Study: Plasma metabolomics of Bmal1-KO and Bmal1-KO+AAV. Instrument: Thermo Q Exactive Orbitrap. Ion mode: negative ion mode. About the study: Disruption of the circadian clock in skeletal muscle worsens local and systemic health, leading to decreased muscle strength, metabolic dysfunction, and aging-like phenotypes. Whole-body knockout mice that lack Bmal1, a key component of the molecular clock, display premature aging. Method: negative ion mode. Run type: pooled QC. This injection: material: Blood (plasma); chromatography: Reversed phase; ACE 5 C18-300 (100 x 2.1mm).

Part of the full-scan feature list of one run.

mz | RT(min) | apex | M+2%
206.972 | 0.59 | 7.4e6 | 2
150.983 | 0.59 | 7.2e6 | 1
266.951 | 0.59 | 1.2e6 | 4
134.988 | 0.59 | 8.5e5 | 1
202.941 | 0.59 | 5.2e5 | -
294.946 | 0.59 | 3.2e5 | 28
122.988 | 0.59 | 2.7e5 | -
246.965 | 0.59 | 2.1e5 | -
225.001 | 0.59 | 1.9e5 | -
256.955 | 0.59 | 1.4e6 | -
106.993 | 0.59 | 3.1e5 | -
280.940 | 0.61 | 7.9e5 | -
252.946 | 0.61 | 3.9e5 | -
378.883 | 0.61 | 2.2e5 | -
264.963 | 0.61 | 1.9e5 | -
212.957 | 0.61 | 7.4e5 | -
240.952 | 0.61 | 6.0e5 | -
308.938 | 0.61 | 2.7e5 | -
164.927 | 0.61 | 2.8e5 | -
342.915 | 0.61 | 1.9e5 | -
174.956 | 0.62 | 1.3e7 | -
272.898 | 0.62 | 3.9e6 | -
158.978 | 0.62 | 2.8e6 | 14
304.913 | 0.62 | 1.2e6 | -
288.936 | 0.62 | 6.9e5 | 15
271.899 | 0.62 | 6.8e5 | -
402.856 | 0.62 | 6.7e5 | 6
270.898 | 0.62 | 4.6e5 | -
130.984 | 0.62 | 3.6e5 | 17
178.949 | 0.62 | 2.8e5 | -
114.989 | 0.62 | 2.3e5 | 13
340.886 | 0.62 | 2.2e5 | -
386.878 | 0.62 | 2.1e5 | -
269.899 | 0.62 | 3.7e5 | -
380.880 | 0.62 | 3.3e5 | -
180.973 | 0.63 | 1.6e7 | 1
254.941 | 0.63 | 1.3e6 | 2
146.961 | 0.63 | 9.6e5 | 1
282.936 | 0.63 | 9.5e5 | 1
108.988 | 0.63 | 5.7e5 | -
320.886 | 0.63 | 4.6e5 | 5
344.911 | 0.63 | 3.5e5 | -
152.978 | 0.63 | 1.4e7 | 1
190.928 | 0.63 | 1.4e6 | -
230.955 | 0.63 | 1.3e6 | -
214.953 | 0.63 | 1.0e6 | -
242.943 | 0.63 | 5.6e5 | -
186.958 | 0.63 | 5.4e5 | -
136.983 | 0.63 | 3.9e5 | -
238.965 | 0.63 | 3.6e5 | -
252.903 | 0.63 | 3.4e5 | -
352.884 | 0.63 | 3.1e5 | -
150.963 | 0.63 | 2.3e5 | -
412.894 | 0.63 | 1.9e5 | -
146.939 | 0.63 | 1.6e6 | -
102.948 | 0.63 | 2.2e5 | -
202.961 | 0.63 | 2.1e5 | -
310.933 | 0.63 | 2.1e5 | -
226.997 | 0.63 | 2.0e5 | -
154.974 | 0.65 | 1.7e6 | -
201.932 | 0.65 | 1.8e5 | -
161.093 | 0.65 | 2.2e6 | -
198.936 | 0.65 | 4.5e5 | -
134.865 | 0.66 | 1.2e6 | -
226.969 | 0.66 | 8.0e5 | -
124.983 | 0.66 | 7.9e5 | -
136.863 | 0.66 | 4.0e5 | -
229.080 | 0.66 | 3.9e5 | -
204.992 | 0.66 | 1.9e5 | -
324.912 | 0.66 | 1.8e5 | -
132.868 | 0.66 | 1.2e6 | -
213.107 | 0.66 | 6.9e5 | -
210.992 | 0.66 | 3.7e5 | 13
176.962 | 0.66 | 3.2e5 | -
183.096 | 0.66 | 2.6e5 | -
294.956 | 0.66 | 2.4e5 | -
278.982 | 0.66 | 2.3e5 | -
346.970 | 0.66 | 2.2e5 | -
281.094 | 0.66 | 2.1e5 | -
126.979 | 0.66 | 2.0e5 | -
197.112 | 0.66 | 1.8e5 | -
265.120 | 0.66 | 2.2e5 | -
200.965 | 0.67 | 2.7e5 | -
184.991 | 0.67 | 6.7e5 | -
248.960 | 0.68 | 4.2e5 | -
488.962 | 0.68 | 2.4e5 | -
141.002 | 0.68 | 2.3e5 | -
232.986 | 0.68 | 3.8e6 | -
352.987 | 0.68 | 1.7e6 | 6
300.974 | 0.68 | 1.3e6 | 12
592.990 | 0.68 | 3.9e5 | -
368.961 | 0.68 | 3.2e5 | -
351.987 | 0.68 | 3.2e5 | -
271.031 | 0.68 | 2.5e5 | -
471.988 | 0.68 | 2.3e5 | -
420.975 | 0.69 | 6.1e5 | -
163.998 | 0.69 | 5.5e5 | -
231.985 | 0.69 | 3.4e5 | -
214.997 | 0.69 | 1.8e5 | -
112.985 | 0.69 | 1.2e7 | -
